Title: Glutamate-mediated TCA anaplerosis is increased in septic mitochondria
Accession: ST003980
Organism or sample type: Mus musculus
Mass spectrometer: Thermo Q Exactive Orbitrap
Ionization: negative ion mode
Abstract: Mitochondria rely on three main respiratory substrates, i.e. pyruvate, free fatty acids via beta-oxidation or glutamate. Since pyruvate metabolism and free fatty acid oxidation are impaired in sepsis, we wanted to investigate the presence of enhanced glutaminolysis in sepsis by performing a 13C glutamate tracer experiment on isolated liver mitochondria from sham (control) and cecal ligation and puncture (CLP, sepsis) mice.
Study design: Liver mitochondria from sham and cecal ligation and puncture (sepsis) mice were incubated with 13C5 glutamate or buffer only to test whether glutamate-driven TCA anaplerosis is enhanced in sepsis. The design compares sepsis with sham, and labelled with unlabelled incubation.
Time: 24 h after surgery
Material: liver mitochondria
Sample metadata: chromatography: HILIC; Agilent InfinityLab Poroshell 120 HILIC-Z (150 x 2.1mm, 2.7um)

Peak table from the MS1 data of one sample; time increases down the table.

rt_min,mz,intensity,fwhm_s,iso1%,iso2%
8.77,272.156,5.8e5,5,11,64
8.77,132.947,5.2e5,5,-,-
8.77,298.143,3.9e5,7,15,33
8.77,192.959,3.0e5,6,-,-
8.77,176.057,2.6e5,4,-,-
8.78,195.811,2.1e6,3,-,-
8.78,199.806,1.4e6,3,-,-
8.78,72.943,9.3e5,3,-,-
8.78,94.925,7.4e5,5,-,-
8.78,70.946,7.3e5,4,-,-
8.78,233.079,7.0e5,4,-,-
8.78,136.892,6.1e5,5,-,-
8.78,200.098,4.2e5,3,-,-
8.78,185.022,4.2e5,4,-,-
8.78,202.095,3.4e5,3,-,-
8.78,162.839,2.8e5,3,-,-
8.78,201.803,2.7e5,3,-,-
8.78,160.842,2.7e5,3,-,-
8.78,330.133,2.3e5,7,-,-
8.78,135.895,2.2e5,4,-,-
8.78,74.940,2.1e5,3,-,-
8.79,374.087,1.3e6,4,15,36
8.79,176.981,2.9e5,5,-,-
8.80,119.035,1.2e6,15,-,-
8.80,326.066,1.1e6,5,12,33
8.80,92.928,1.1e6,5,-,-
8.80,265.113,3.8e5,4,-,-
8.81,139.081,1.9e6,2,-,-
8.82,229.012,3.2e6,2,-,-
8.82,116.973,1.1e6,7,-,-
8.82,118.970,4.0e5,7,-,-
8.82,396.069,2.3e5,4,-,-
8.82,436.088,2.1e5,6,-,-
8.83,146.983,9.3e5,4,-,-
8.83,187.073,7.2e5,8,8,-
8.83,243.099,4.7e5,22,-,-
8.83,148.980,3.4e5,4,-,-
8.83,194.096,2.4e5,7,-,-
8.83,307.068,2.0e5,9,-,-
8.84,78.959,4.9e6,22,-,-
8.84,227.141,3.2e6,20,11,-
8.84,278.115,4.0e5,8,14,-
8.85,139.081,5.1e6,2,-,-
8.85,171.028,2.6e6,8,-,-
8.85,201.039,1.8e6,6,6,-
8.85,208.984,1.1e6,6,-,-
8.85,431.142,4.2e5,7,-,-
8.85,247.014,3.6e5,7,-,-
8.85,420.114,3.2e5,5,-,-
8.88,229.012,4.1e6,7,5,2
8.88,215.054,1.6e6,8,8,-
8.88,178.973,1.3e6,31,-,-
8.88,259.023,6.0e5,12,-,-
8.88,280.169,5.2e5,28,-,-
8.88,171.015,2.6e5,7,-,-
8.89,116.036,4.7e5,12,-,-
8.89,311.016,4.4e5,8,-,-
8.89,251.095,3.6e5,6,-,-
8.89,253.031,3.3e5,8,-,-
8.89,187.023,2.4e5,8,-,-
8.91,289.034,1.7e6,10,7,-
8.91,116.051,4.1e5,9,-,-
8.91,138.077,2.9e5,8,-,-
8.92,138.074,9.8e5,8,-,-
8.92,285.086,8.6e5,9,-,-
8.92,221.084,8.1e5,7,-,-
8.92,410.048,2.7e5,9,-,-
8.92,200.955,2.1e5,16,-,-
8.93,203.083,5.1e6,10,12,-
8.93,225.065,2.1e5,9,-,-
8.94,388.066,3.2e5,9,-,-
8.94,137.068,2.2e5,7,-,-
8.95,372.092,2.8e6,8,14,2
8.95,245.115,1.4e6,8,12,-
8.95,454.096,3.4e5,8,23,-
8.95,348.048,3.2e5,13,-,-
8.95,603.167,2.2e5,6,32,-
8.96,128.036,5.0e6,9,6,-
8.96,127.015,2.4e6,11,-,-
8.96,254.065,2.0e5,8,-,-
8.96,144.046,2.0e5,52,-,-
8.98,210.039,5.4e5,8,-,-
8.99,223.000,5.9e5,28,-,-
8.99,282.959,3.4e5,34,-,-
8.99,309.144,3.0e5,21,16,-
9.00,260.976,3.1e5,33,-,-
9.04,119.035,8.4e5,14,-,-
9.08,171.007,3.2e6,4,-,-
9.08,368.095,1.1e6,8,13,-
9.08,287.995,2.1e5,47,-,-
9.09,127.015,2.6e6,13,-,-
9.09,450.098,2.1e5,8,-,-
9.10,322.115,3.8e6,8,14,2
9.10,220.120,5.9e5,8,9,-
9.11,404.119,3.8e5,8,14,-
9.14,299.007,6.2e5,41,12,-
9.14,202.027,4.5e5,117,-,-
9.15,201.026,3.4e6,29,7,-
9.17,253.010,8.3e5,11,7,-
9.18,274.992,2.1e5,12,-,-
9.19,218.007,3.0e5,46,-,-
9.21,185.044,3.7e6,23,-,-
9.22,345.277,2.4e5,62,22,-
9.23,249.056,7.9e5,11,10,-
9.23,283.029,6.3e5,41,-,-
9.23,271.038,4.1e5,10,-,-
9.23,423.113,4.1e5,40,19,-
9.26,401.131,2.3e6,128,17,4
9.26,483.135,8.6e5,39,-,-
9.26,162.020,7.4e5,200,-,-
9.26,146.025,6.8e5,289,-,-
9.26,259.131,2.9e5,8,-,-
9.26,381.010,2.8e5,34,-,-
9.26,174.020,2.7e5,49,-,-
9.26,138.020,1.9e5,90,-,-
9.27,265.120,1.6e6,15,13,-
9.27,421.076,6.5e5,9,16,-
9.28,325.018,2.2e5,35,-,-
9.29,217.004,4.3e6,67,-,-
9.29,203.024,5.1e5,119,25,-
9.29,157.012,4.7e5,47,-,-
9.30,75.009,2.1e6,213,2,-
9.30,110.976,9.1e5,66,-,-
9.30,387.027,5.1e5,32,-,-
9.30,100.004,2.4e5,113,-,-
9.31,127.015,3.0e6,9,5,-
9.31,127.002,1.3e6,208,-,-
9.31,119.035,9.6e5,4,-,-
9.31,136.041,6.2e5,570,-,-
9.31,241.106,2.5e5,41,-,-
9.32,185.044,3.4e6,8,-,-
9.32,169.018,5.7e5,27,-,-
9.33,155.002,5.1e5,63,-,-
9.34,119.035,8.1e5,7,-,-
9.34,169.062,3.1e5,200,-,-
9.34,210.045,2.4e5,10,-,-
9.36,300.050,8.0e5,17,10,-
9.37,300.040,1.6e6,29,-,-
9.40,279.136,2.6e5,19,-,-
9.41,171.020,2.1e5,142,-,-
9.42,185.044,3.6e6,16,-,-
9.42,235.109,4.1e5,13,15,-
9.50,306.068,5.2e5,10,-,-
9.51,335.137,7.4e5,10,19,-
9.52,344.033,4.4e5,15,-,-
9.52,150.056,3.7e5,298,-,-
9.52,168.067,2.7e5,132,-,-
9.52,120.046,2.0e5,41,-,-
9.53,410.063,1.6e6,16,15,5
9.53,307.075,6.9e5,10,-,-
9.53,670.175,3.3e5,18,31,-
9.53,388.068,2.4e5,14,-,-
9.54,272.090,3.1e6,13,11,-
9.54,288.067,6.6e5,13,13,-
9.54,426.036,2.6e5,16,-,-
9.54,228.100,2.4e5,13,-,-
9.55,635.143,1.3e6,7,26,8
9.55,360.124,1.2e6,13,16,-
9.55,350.041,1.0e6,16,11,-
9.55,613.161,9.4e5,7,24,8
9.55,119.035,9.0e5,8,-,-
9.55,440.052,8.8e5,9,14,-
9.55,657.125,5.5e5,7,18,-
9.55,679.106,3.3e5,13,26,-
9.55,404.046,3.2e5,15,-,-
9.55,210.089,2.6e5,10,-,-
9.56,254.079,4.8e5,13,-,-
9.56,418.070,3.0e5,8,-,-
9.56,105.038,2.6e5,75,-,-
9.56,541.308,2.5e5,15,35,-
9.56,354.062,2.2e5,12,-,-
9.57,159.103,3.1e6,50,-,-
9.57,127.015,2.9e6,15,-,-
9.57,226.146,5.5e5,209,16,-
9.57,273.146,3.0e5,9,-,-
9.57,230.945,2.1e5,17,-,-
9.58,244.960,1.0e6,10,-,-
9.58,189.041,2.9e5,9,-,-
9.59,462.034,5.1e5,9,-,-
9.61,260.105,4.0e5,10,18,-
9.63,192.989,2.9e6,17,-,-
9.63,229.012,5.8e5,17,-,-
9.63,453.103,4.5e5,14,-,-
9.64,168.944,3.0e5,16,-,-
9.64,319.018,2.9e5,21,-,-
9.64,326.964,2.0e5,13,-,-
9.67,237.015,1.5e6,19,-,-
9.67,296.974,6.7e5,19,-,-
9.68,166.018,1.2e6,10,-,-
9.68,274.992,6.6e5,18,7,-
9.68,244.095,3.5e5,10,-,-
9.68,615.275,2.2e5,8,-,-
9.70,318.150,2.2e5,9,-,-
9.72,392.106,2.4e5,8,-,-
9.73,185.044,4.5e6,6,-,-
9.73,310.103,2.0e6,8,11,-
9.74,127.015,2.5e6,2,-,-
9.74,119.035,9.1e5,8,-,-
9.77,214.971,2.4e5,20,-,-
9.79,78.959,4.6e6,3,-,-
9.79,134.025,2.7e5,87,-,-
9.80,122.025,1.8e6,283,-,-
9.80,94.030,1.5e6,291,-,-
9.80,118.030,4.5e5,562,-,-
9.80,163.004,2.9e5,13,-,-
9.80,119.025,2.6e5,143,-,-
9.81,185.044,4.6e6,7,-,-
9.81,127.015,2.4e6,6,-,-
9.81,119.035,8.4e5,5,-,-
9.82,156.991,3.5e5,207,-,-
9.86,101.025,3.5e6,11,-,-
9.87,139.038,1.4e6,13,-,-
9.87,94.981,8.0e5,14,-,-
9.87,183.064,5.6e5,12,-,-
9.87,215.024,2.1e5,12,-,-
9.87,279.085,2.1e5,19,-,-
9.88,108.996,3.3e5,13,-,-
9.89,221.041,2.0e5,12,-,-
9.90,142.012,4.0e5,6,-,-
9.96,273.146,7.6e5,8,12,-
9.98,185.044,4.1e6,10,-,-
9.98,127.015,2.1e6,6,-,-
9.98,119.035,8.1e5,9,-,-
9.98,164.003,7.7e5,12,-,-
9.99,201.026,2.5e6,94,-,-
9.99,304.131,3.5e5,15,17,-
10.00,133.992,2.4e5,13,-,-
10.02,127.015,2.0e6,5,-,-
10.02,119.947,3.2e5,17,-,-
10.03,229.012,2.8e6,6,-,-
10.05,214.182,2.2e6,60,-,-
10.05,143.992,2.0e6,16,-,-
10.05,188.018,2.0e6,16,-,-
10.05,146.966,1.6e6,14,-,-
10.05,322.045,1.4e6,16,10,-
10.05,404.106,8.8e5,16,14,-
10.05,274.121,6.3e5,15,17,-
10.06,219.978,2.2e5,16,-,-
10.09,229.012,4.5e6,4,-,-
10.09,159.103,2.4e6,35,-,-
10.09,130.051,5.4e5,17,-,-
10.10,211.002,4.8e5,14,-,-
10.12,229.012,4.4e6,2,6,-
10.13,185.044,4.6e6,7,-,-
10.13,679.306,2.8e5,9,35,-
10.15,311.016,6.3e5,13,-,-
10.17,245.115,2.7e5,13,-,-
10.21,127.015,2.2e6,10,-,-
10.21,119.035,7.9e5,5,-,-
10.21,406.174,1.9e5,13,-,-
10.22,214.182,3.2e6,10,-,-
10.22,261.030,3.0e5,119,-,-
10.24,231.099,5.5e5,13,12,-
10.24,253.081,4.9e5,9,10,-
10.24,213.089,3.4e5,11,-,-
10.25,119.035,7.0e5,3,-,-
10.25,306.147,4.0e5,12,19,-
10.25,73.569,3.3e5,8,-,-
10.26,73.569,5.6e5,13,-,-
10.27,684.084,2.8e5,17,23,-
10.28,540.055,4.8e6,9,16,4
10.28,744.104,8.8e5,19,28,-
10.29,214.182,3.3e6,5,-,-
10.29,601.079,7.6e5,6,41,-
10.29,833.157,2.6e5,12,80,-
10.30,662.604,4.8e6,6,85,-
10.30,993.648,1.1e6,6,74,-
10.30,73.570,7.6e5,6,-,-
10.30,1004.639,7.3e5,6,78,-
10.30,1015.629,2.4e5,6,90,-
10.31,259.023,2.0e5,25,-,-
10.33,300.103,2.5e5,8,-,-
10.35,127.015,2.3e6,15,-,-
10.35,87.009,1.1e6,28,-,-
10.35,213.039,3.5e5,42,-,-
10.36,119.035,8.3e5,12,5,-
10.36,169.012,3.1e5,37,-,-
10.38,314.173,2.0e5,11,-,-
10.42,229.070,2.4e6,25,-,-
10.42,115.040,9.7e5,63,-,-
10.42,263.071,3.6e5,15,-,-
10.43,212.076,2.5e6,75,-,-
10.44,293.151,1.4e6,18,-,-
10.45,357.179,8.0e5,8,16,-
10.45,393.156,4.4e5,8,-,-
10.46,417.200,2.3e5,8,24,-
10.47,445.158,4.9e5,76,-,-
10.47,294.155,2.3e5,18,-,-
10.48,126.031,2.7e5,446,-,-
10.49,187.109,3.7e5,143,-,-
10.51,442.269,3.7e5,11,21,-
10.52,277.123,2.6e6,9,13,4
10.52,313.100,6.3e5,8,13,36
10.52,201.089,4.7e5,12,10,-
10.52,160.999,4.5e5,47,-,-
10.52,766.336,2.8e5,8,39,-
10.53,226.997,2.0e5,15,-,-
10.54,296.185,3.1e5,43,-,-
10.55,320.093,2.9e5,8,-,-
10.56,295.094,2.5e5,16,-,-
10.57,349.050,4.3e5,35,14,-
10.58,343.131,3.5e5,16,-,-
10.58,215.010,2.0e5,229,-,-
10.59,214.182,4.5e6,23,-,-
10.59,159.103,2.8e6,14,9,-
10.59,223.021,2.4e6,161,-,-
10.59,305.024,1.3e6,111,-,-
10.59,183.028,4.3e5,43,-,-
10.59,387.027,4.2e5,82,-,-
10.59,143.021,2.8e5,203,-,-
10.60,113.025,2.6e5,290,-,-
10.62,111.020,2.0e5,247,-,-
10.62,289.029,2.0e5,37,-,-
10.64,345.016,2.0e5,113,-,-
10.65,311.108,3.3e5,15,-,-
10.65,290.115,2.7e5,15,-,-
10.65,227.054,2.6e5,43,-,-
10.66,178.051,2.1e5,221,-,-
10.71,126.905,1.5e6,17,-,-
10.71,267.047,1.1e6,46,-,-
10.72,104.044,1.6e6,46,-,-
10.72,119.035,7.5e5,7,-,-
10.72,186.047,5.1e5,46,-,-
10.73,245.115,1.4e6,15,12,-
10.73,311.073,3.1e5,32,-,-
10.73,225.036,2.1e5,27,-,-
10.73,185.031,2.0e5,74,-,-
10.74,229.070,3.0e6,20,9,2
10.77,405.216,9.3e5,9,21,-
10.82,78.959,7.0e5,2,-,-
10.82,272.126,2.4e5,7,-,-
10.85,238.040,8.9e5,11,8,5
10.86,126.905,1.9e6,11,-,-
10.90,78.959,7.2e5,30,-,-
10.93,323.019,2.6e5,6,-,-
10.93,406.036,2.1e5,11,-,-
10.94,375.155,3.2e5,12,-,-
10.94,563.127,1.9e5,8,-,-
10.95,506.229,2.8e5,11,31,-
10.95,302.005,2.7e5,9,-,-
10.95,691.028,2.4e5,9,21,-
10.96,345.011,3.2e6,10,-,-
10.96,405.033,1.7e6,11,-,-
10.96,427.015,8.6e5,12,-,-
10.96,647.065,7.5e5,10,22,-
10.96,669.047,4.7e5,10,23,-
10.96,324.027,3.0e5,9,-,-
10.96,322.142,1.9e5,13,-,-
10.98,293.151,3.9e6,13,17,-
10.98,96.970,8.2e5,37,-,-
10.98,230.177,5.4e5,77,15,-
10.99,346.015,2.8e5,12,19,-
10.99,449.059,2.3e5,9,-,-
10.99,163.061,2.2e5,199,-,-
11.01,246.056,2.5e5,13,-,-
11.06,119.035,6.3e5,5,-,-
11.06,105.044,2.5e5,53,-,-
11.06,111.020,2.0e5,169,-,-
11.08,309.110,7.3e5,15,-,-
11.10,229.070,2.0e6,43,-,-
11.12,119.035,5.1e5,2,-,-
11.16,311.160,5.7e5,20,-,-
11.17,126.905,2.8e6,13,-,-
11.19,199.059,4.1e5,51,10,-
11.20,245.115,3.1e6,13,11,-
11.20,117.056,2.2e6,43,6,-
11.20,277.087,4.6e5,30,11,-
11.21,126.905,3.4e6,2,-,-
11.21,119.035,5.9e5,7,-,-
11.26,126.905,4.3e6,5,-,-
11.29,362.051,4.3e6,9,11,2
11.29,347.041,1.0e6,9,14,-
11.29,384.034,4.2e5,11,13,-
11.29,281.113,2.2e5,13,-,-
11.33,259.131,2.7e6,15,12,-
11.35,119.035,4.9e5,5,-,-
11.39,87.045,3.4e6,5,-,-
11.39,260.024,6.4e5,13,-,-
11.40,260.072,4.1e5,12,10,-
11.40,466.269,3.8e5,18,-,-
11.41,219.045,4.3e5,11,-,-
11.44,87.045,4.2e6,5,-,-
11.46,295.094,2.8e5,8,18,-
11.47,309.110,7.0e5,12,15,-
11.47,119.035,4.6e5,4,-,-
11.49,215.185,9.2e5,86,5,-
11.53,296.185,4.6e5,72,-,-
11.56,126.905,4.1e6,2,-,-
11.56,119.035,6.0e5,5,-,-
11.59,234.135,3.9e5,92,-,-
11.61,126.905,3.9e6,5,-,-
11.64,212.076,3.6e6,72,-,-
11.71,99.009,1.7e6,15,5,-
11.71,213.039,1.0e6,13,7,-
11.71,131.035,9.4e5,15,5,-
11.71,119.035,4.7e5,5,-,-
11.72,126.905,3.7e6,4,-,-
11.73,341.134,2.1e5,14,20,-
11.74,126.905,3.9e6,9,-,-
11.77,281.113,4.6e5,14,13,-
